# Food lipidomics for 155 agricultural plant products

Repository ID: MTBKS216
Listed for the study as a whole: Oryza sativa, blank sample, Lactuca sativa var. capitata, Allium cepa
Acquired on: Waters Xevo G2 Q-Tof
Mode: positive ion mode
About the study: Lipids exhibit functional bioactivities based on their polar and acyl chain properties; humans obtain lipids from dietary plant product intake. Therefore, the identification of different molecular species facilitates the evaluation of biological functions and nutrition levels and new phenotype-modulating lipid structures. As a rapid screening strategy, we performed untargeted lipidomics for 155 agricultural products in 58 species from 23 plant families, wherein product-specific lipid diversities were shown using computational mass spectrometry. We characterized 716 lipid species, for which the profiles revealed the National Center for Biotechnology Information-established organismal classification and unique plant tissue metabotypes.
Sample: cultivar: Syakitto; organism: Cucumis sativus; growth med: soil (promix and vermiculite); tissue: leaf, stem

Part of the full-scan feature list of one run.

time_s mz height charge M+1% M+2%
806 227.132 4.1e2 - - -
807 128.108 3.6e2 - - -
807 146.982 1.3e3 - - -
808 170.127 6.0e2 - - -
809 147.934 9.4e2 - - -
809 103.958 4.1e2 - - -
810 129.103 4.5e2 - - -
810 167.106 4.3e2 - - -
811 169.135 5.4e2 - - -
811 170.135 4.2e2 - - -
811 197.003 3.6e2 - - -
812 170.131 1.1e3 - - -
813 169.132 4.0e2 - - -
814 128.109 3.8e2 - - -
814 146.980 1.2e3 - - -
816 129.109 3.8e2 - - -
817 188.959 1.2e3 - - -
818 169.135 3.6e2 - - -
818 171.149 1.2e3 - - -
819 146.981 9.2e2 - - -
821 182.982 4.5e2 - - -
821 149.931 7.4e2 - - -
821 118.086 6.4e2 - - -
822 149.933 7.5e2 - - -
822 171.149 1.0e3 - - -
824 169.132 5.7e2 - - -
824 170.133 5.5e2 - - -
824 128.108 4.2e2 - - -
826 197.000 5.1e2 - - -
826 170.124 5.9e2 - - -
829 190.959 8.4e2 - - -
829 188.952 5.6e2 - - -
829 169.130 4.6e2 - - -
829 170.133 5.9e2 - - -
830 146.981 7.0e2 - - -
830 155.106 3.5e2 - - -
830 147.926 4.3e2 - - -
831 169.138 4.9e2 - - -
832 170.128 6.4e2 - - -
832 197.001 4.1e2 - - -
834 190.959 8.8e2 - - -
834 171.150 8.5e2 - - -
834 169.135 3.7e2 - - -
834 149.932 1.0e3 - - -
834 144.988 7.7e2 - - -
836 144.983 1.4e3 - - -
836 215.019 3.7e2 - - -
836 190.955 1.1e3 - - -
836 103.957 3.5e2 - - -
837 169.132 4.0e2 - - -
838 188.960 8.5e2 - - -
838 128.105 4.5e2 - - -
839 147.933 9.5e2 - - -
839 170.128 6.8e2 - - -
839 128.111 3.8e2 - - -
840 170.136 3.6e2 - - -
841 170.131 7.4e2 - - -
842 169.132 5.1e2 - - -
842 118.086 3.6e2 - - -
843 171.151 7.1e2 - - -
843 199.172 6.1e2 - - -
843 111.092 3.9e2 - - -
844 188.959 9.7e2 - - -
844 169.138 5.2e2 - - -
846 114.091 4.6e2 - - -
846 169.135 3.9e2 - - -
846 197.001 3.8e2 - - -
846 170.135 4.6e2 - - -
847 149.929 1.0e3 - - -
847 111.090 3.8e2 - - -
847 190.959 7.0e2 - - -
848 147.930 8.1e2 - - -
848 171.148 9.0e2 - - -
848 146.982 4.9e2 - - -
848 207.162 3.5e2 - - -
849 688.487 5.2e2 - - -
850 147.932 1.1e3 - - -
850 128.105 8.1e2 - - -
851 169.133 5.9e2 - - -
852 188.964 4.8e2 - - -
852 170.128 6.9e2 - - -
853 146.978 8.4e2 - - -
853 190.958 7.7e2 - - -
853 169.128 3.6e2 - - -
855 188.956 6.5e2 - - -
856 170.129 5.5e2 - - -
856 191.961 4.3e2 - - -
856 149.928 8.0e2 - - -
856 196.998 3.6e2 - - -
856 171.151 7.5e2 - - -
857 169.129 5.3e2 - - -
858 197.002 3.5e2 - - -
858 129.101 4.1e2 - - -
859 195.121 3.8e2 - - -
860 147.935 7.6e2 - - -
860 149.925 5.5e2 - - -
861 169.128 4.2e2 - - -
862 234.053 4.7e2 - - -
862 151.123 4.9e2 - - -
862 146.983 3.5e2 - - -
863 129.102 3.5e2 - - -
864 227.202 3.7e2 - - -
864 182.988 3.7e2 - - -
865 190.958 1.0e3 - - -
867 170.127 7.9e2 - - -
867 169.131 6.5e2 - - -
867 190.960 8.5e2 - - -
867 251.188 3.9e2 - - -
867 199.168 3.7e2 - - -
